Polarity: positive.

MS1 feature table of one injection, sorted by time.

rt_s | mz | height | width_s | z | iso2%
810 | 112.970 | 1.1e1 | 15 | - | -
810 | 438.423 | 6.1e0 | 10 | - | -
810 | 153.963 | 3.0e0 | 9 | - | -
811 | 158.967 | 1.7e1 | 15 | - | -
812 | 283.862 | 5.1e0 | 7 | - | -
813 | 284.915 | 6.1e0 | 7 | - | -
814 | 640.314 | 1.5e1 | 9 | - | -
814 | 100.076 | 5.1e0 | 9 | - | -
815 | 790.611 | 1.9e1 | 11 | - | -
815 | 112.526 | 1.3e1 | 8 | - | -
815 | 113.020 | 1.3e1 | 9 | - | -
815 | 291.908 | 9.1e0 | 8 | - | -
815 | 181.932 | 5.1e0 | 9 | - | -
816 | 614.508 | 1.4e1 | 10 | - | -
816 | 791.624 | 9.1e0 | 11 | - | -
816 | 153.135 | 7.4e0 | 17 | - | -
816 | 438.395 | 7.1e0 | 10 | - | -
816 | 108.912 | 7.0e0 | 9 | - | -
816 | 110.026 | 3.0e0 | 9 | - | -
817 | 391.304 | 1.4e1 | 8 | - | -
817 | 187.934 | 1.1e1 | 12 | - | -
818 | 241.896 | 1.4e1 | 13 | - | -
818 | 760.609 | 9.1e0 | 10 | - | -
818 | 571.506 | 5.1e0 | 9 | - | -
819 | 114.966 | 1.4e1 | 28 | - | -
819 | 124.968 | 7.1e0 | 10 | - | -
820 | 137.974 | 1.6e1 | 20 | - | -
820 | 184.939 | 7.1e0 | 8 | - | -
821 | 672.558 | 1.1e1 | 8 | - | -
821 | 281.069 | 1.1e1 | 4 | - | -
821 | 156.997 | 1.1e1 | 6 | - | -
821 | 116.972 | 1.0e1 | 9 | - | -
821 | 183.974 | 7.4e0 | 15 | - | -
822 | 103.970 | 7.8e0 | 16 | - | -
823 | 223.072 | 6.1e0 | 12 | - | -
823 | 298.097 | 6.1e0 | 14 | - | -
824 | 144.994 | 7.1e0 | 13 | - | -
824 | 128.040 | 7.1e0 | 8 | - | -
824 | 144.970 | 6.1e0 | 5 | - | -
825 | 141.997 | 1.6e1 | 8 | - | -
825 | 119.963 | 8.1e0 | 11 | - | -
826 | 244.899 | 1.0e1 | 10 | - | -
827 | 102.511 | 1.2e1 | 8 | - | -
828 | 619.469 | 5.1e0 | 8 | - | -
829 | 747.610 | 1.5e1 | 8 | - | -
829 | 791.611 | 1.2e1 | 10 | - | -
829 | 250.879 | 1.1e1 | 6 | - | -
829 | 835.659 | 8.1e0 | 13 | - | -
829 | 179.080 | 5.1e0 | 6 | - | -
830 | 187.937 | 1.5e1 | 24 | - | -
830 | 297.097 | 1.4e1 | 8 | - | -
830 | 267.282 | 7.1e0 | 6 | - | -
830 | 396.348 | 7.1e0 | 6 | - | -
830 | 109.520 | 6.4e0 | 12 | - | -
830 | 366.348 | 6.1e0 | 12 | - | -
831 | 282.288 | 8.1e0 | 7 | - | -
831 | 101.101 | 5.6e0 | 11 | - | -
833 | 438.398 | 1.6e1 | 10 | - | -
833 | 149.937 | 1.6e1 | 18 | - | -
833 | 685.533 | 1.2e1 | 5 | - | -
834 | 184.935 | 1.0e1 | 20 | - | -
834 | 704.595 | 1.0e1 | 8 | - | -
835 | 100.961 | 1.2e1 | 7 | - | -
835 | 751.548 | 7.1e0 | 8 | - | -
836 | 108.913 | 8.1e0 | 5 | - | -
836 | 424.384 | 7.6e0 | 10 | - | -
836 | 286.924 | 7.1e0 | 6 | - | -
837 | 128.034 | 9.1e0 | 15 | - | -
837 | 172.994 | 7.1e0 | 7 | - | -
838 | 716.586 | 1.8e1 | 6 | - | -
838 | 496.438 | 8.7e0 | 4 | - | -
838 | 440.374 | 6.1e0 | 8 | - | -
838 | 161.984 | 5.1e0 | 5 | - | -
840 | 114.971 | 1.0e1 | 6 | - | -
840 | 715.216 | 6.1e0 | 7 | - | -
840 | 223.076 | 5.5e0 | 8 | - | -
841 | 142.997 | 1.9e1 | 8 | - | -
841 | 281.060 | 6.1e0 | 10 | - | -
841 | 378.368 | 3.0e0 | 8 | - | -
842 | 584.501 | 1.5e1 | 7 | - | -
842 | 143.005 | 1.2e1 | 12 | - | -
842 | 110.981 | 3.0e0 | 4 | - | -
843 | 128.039 | 1.1e1 | 9 | - | -
843 | 174.968 | 8.1e0 | 11 | - | -
843 | 113.020 | 8.1e0 | 11 | - | -
844 | 509.436 | 1.0e1 | 12 | - | -
844 | 102.135 | 3.0e0 | 7 | - | -
845 | 438.391 | 1.8e1 | 9 | - | -
845 | 571.490 | 1.8e1 | 12 | - | -
845 | 510.455 | 8.1e0 | 8 | - | -
846 | 297.099 | 1.9e1 | 11 | - | -
846 | 133.941 | 9.1e0 | 20 | - | -
846 | 313.915 | 8.1e0 | 6 | - | -
847 | 928.269 | 6.1e0 | 14 | - | -
848 | 158.969 | 1.0e1 | 19 | - | -
848 | 554.469 | 9.1e0 | 7 | - | -
848 | 102.094 | 7.7e0 | 8 | - | -
849 | 760.613 | 1.6e1 | 28 | - | -
849 | 615.515 | 1.4e1 | 6 | - | -
849 | 119.963 | 1.2e1 | 16 | - | -
849 | 102.512 | 1.1e1 | 7 | - | -
849 | 338.358 | 8.4e0 | 7 | - | -
849 | 541.475 | 7.1e0 | 9 | - | -
849 | 185.999 | 5.1e0 | 7 | - | -
850 | 149.945 | 1.5e1 | 8 | - | -
850 | 685.553 | 1.2e1 | 11 | - | -
850 | 103.969 | 7.1e0 | 12 | - | -
851 | 716.580 | 1.6e1 | 8 | - | -
851 | 655.320 | 8.1e0 | 7 | - | -
851 | 142.960 | 3.0e0 | 4 | - | -
852 | 114.967 | 1.1e1 | 6 | - | -
852 | 102.014 | 6.1e0 | 15 | - | -
852 | 100.280 | 5.6e0 | 10 | - | -
853 | 484.419 | 1.5e1 | 5 | - | -
853 | 672.559 | 1.3e1 | 10 | - | -
853 | 686.574 | 1.1e1 | 6 | - | -
854 | 100.966 | 1.9e1 | 16 | - | -
854 | 144.990 | 9.0e0 | 7 | - | -
855 | 584.484 | 1.1e1 | 9 | - | -
855 | 281.071 | 1.1e1 | 11 | - | -
855 | 109.517 | 4.1e0 | 15 | - | -
855 | 356.412 | 3.0e0 | 8 | - | -
856 | 642.528 | 8.1e0 | 12 | - | -
856 | 102.018 | 4.1e0 | 6 | - | -
857 | 790.600 | 1.1e1 | 7 | - | -
857 | 100.089 | 7.1e0 | 8 | - | -
858 | 597.482 | 1.4e1 | 4 | - | -
858 | 108.522 | 1.1e1 | 9 | - | -
858 | 112.523 | 9.1e0 | 4 | - | -
858 | 181.936 | 9.1e0 | 16 | - | -
859 | 128.040 | 7.1e0 | 7 | - | -
860 | 571.478 | 1.5e1 | 8 | - | -
860 | 185.938 | 8.1e0 | 9 | - | -
862 | 103.962 | 7.0e0 | 16 | - | -
863 | 149.942 | 1.6e1 | 10 | - | -
863 | 143.000 | 1.2e1 | 21 | - | -
863 | 553.455 | 1.1e1 | 10 | - | -
863 | 487.386 | 7.1e0 | 10 | - | -
863 | 156.993 | 7.1e0 | 8 | - | -
863 | 371.323 | 4.1e0 | 7 | - | -
864 | 703.573 | 1.3e1 | 8 | - | -
864 | 408.395 | 1.2e1 | 4 | - | -
864 | 185.998 | 8.1e0 | 8 | - | -
865 | 112.526 | 6.1e0 | 8 | - | -
865 | 184.936 | 5.1e0 | 5 | - | -
865 | 641.513 | 5.1e0 | 8 | - | -
866 | 297.097 | 1.6e1 | 5 | - | -
866 | 252.872 | 1.0e1 | 7 | - | -
866 | 542.442 | 5.1e0 | 12 | - | -
867 | 685.558 | 8.1e0 | 10 | - | -
868 | 187.936 | 9.1e0 | 7 | - | -
868 | 108.913 | 6.2e0 | 7 | - | -
868 | 281.258 | 4.1e0 | 8 | - | -
870 | 338.356 | 1.2e1 | 13 | - | -
870 | 628.527 | 8.8e0 | 5 | - | -
870 | 487.397 | 5.1e0 | 9 | - | -
871 | 747.600 | 1.1e1 | 6 | - | -
871 | 102.098 | 9.9e0 | 23 | - | -
872 | 367.210 | 1.0e1 | 8 | - | -
872 | 103.967 | 6.1e0 | 12 | - | -
873 | 380.359 | 5.1e0 | 8 | - | -
874 | 179.083 | 9.1e0 | 9 | - | -
875 | 158.968 | 9.1e0 | 8 | - | -
876 | 111.525 | 1.7e1 | 5 | - | -
878 | 391.307 | 1.8e1 | 11 | - | -
878 | 183.977 | 1.0e1 | 9 | - | -
878 | 112.521 | 6.0e0 | 8 | - | -
879 | 153.136 | 1.1e1 | 13 | - | -
879 | 102.133 | 8.1e0 | 4 | - | -
879 | 109.517 | 7.1e0 | 10 | - | -
881 | 482.427 | 1.9e1 | 17 | - | -
881 | 149.944 | 1.3e1 | 15 | - | -
881 | 170.107 | 6.1e0 | 7 | - | -
883 | 540.476 | 1.2e1 | 11 | - | -
883 | 438.398 | 9.1e0 | 8 | - | -
883 | 171.155 | 7.1e0 | 8 | - | -
883 | 102.015 | 6.1e0 | 24 | - | -
883 | 412.226 | 5.1e0 | 9 | - | -
884 | 428.405 | 1.7e1 | 9 | - | -
884 | 449.377 | 9.1e0 | 16 | - | -
885 | 149.033 | 1.0e1 | 9 | - | -
886 | 716.241 | 8.1e0 | 7 | - | -
886 | 108.523 | 8.1e0 | 13 | - | -
886 | 184.933 | 4.8e0 | 9 | - | -
888 | 137.972 | 7.2e0 | 16 | - | -
888 | 534.488 | 5.1e0 | 9 | - | -
889 | 128.036 | 1.0e1 | 12 | - | -
890 | 440.389 | 9.1e0 | 5 | - | -
891 | 482.420 | 1.4e1 | 11 | - | -
891 | 498.432 | 7.1e0 | 9 | - | -
892 | 338.363 | 1.7e1 | 11 | - | -
892 | 927.294 | 1.0e1 | 10 | - | -
893 | 186.934 | 6.1e0 | 12 | - | -
895 | 199.189 | 6.1e0 | 14 | - | -
896 | 111.522 | 1.5e1 | 7 | - | -
896 | 313.920 | 1.1e1 | 15 | - | -
896 | 527.466 | 9.1e0 | 12 | - | -
896 | 108.519 | 7.7e0 | 7 | - | -
896 | 455.383 | 3.1e0 | 9 | - | -
897 | 183.970 | 1.3e1 | 7 | - | -
